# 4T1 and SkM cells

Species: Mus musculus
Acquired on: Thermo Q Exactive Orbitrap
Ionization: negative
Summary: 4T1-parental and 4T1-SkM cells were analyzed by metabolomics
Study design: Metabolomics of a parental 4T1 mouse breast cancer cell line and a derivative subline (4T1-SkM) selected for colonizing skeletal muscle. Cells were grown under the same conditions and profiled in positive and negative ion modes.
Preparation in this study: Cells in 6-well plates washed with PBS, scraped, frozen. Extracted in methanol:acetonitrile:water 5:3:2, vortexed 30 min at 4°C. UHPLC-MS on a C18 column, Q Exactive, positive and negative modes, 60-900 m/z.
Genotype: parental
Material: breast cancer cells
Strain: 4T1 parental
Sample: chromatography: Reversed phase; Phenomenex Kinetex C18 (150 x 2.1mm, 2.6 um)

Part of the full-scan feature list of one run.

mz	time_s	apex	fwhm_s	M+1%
65.997	136	1.3e4	2	-
68.013	136	1.2e4	4	-
133.014	136	1.2e4	3	-
130.027	136	1.2e4	8	-
138.066	136	1.1e4	4	-
142.015	136	1.1e4	3	-
149.046	136	1.1e4	3	-
135.030	136	9.8e3	7	-
174.041	136	9.7e3	3	-
97.003	136	9.6e3	3	-
96.008	136	9.4e3	3	-
196.062	136	9.0e3	10	-
146.046	136	8.4e3	11	-
197.057	136	8.3e3	11	-
82.040	136	7.8e3	5	-
175.062	136	7.6e3	12	-
79.029	136	7.4e3	2	-
142.040	136	7.2e3	7	-
96.055	136	7.2e3	3	-
285.111	136	6.9e3	5	-
136.014	136	6.5e3	7	-
80.024	136	6.4e3	5	-
129.032	136	6.4e3	5	-
200.057	136	6.3e3	7	-
150.030	136	6.3e3	10	-
123.019	136	5.9e3	3	-
138.030	136	5.8e3	5	-
160.062	136	5.5e3	4	-
223.073	136	4.7e3	7	-
187.062	136	4.3e3	16	-
148.062	136	4.0e3	10	-
194.047	136	3.9e3	5	-
252.100	136	3.6e3	5	-
214.073	136	3.5e3	5	-
382.264	136	2.8e3	6	-
131.035	137	9.5e4	4	-
145.051	137	6.7e4	4	-
133.051	137	6.1e4	4	-
130.040	137	5.7e4	4	-
132.056	137	5.0e4	4	10
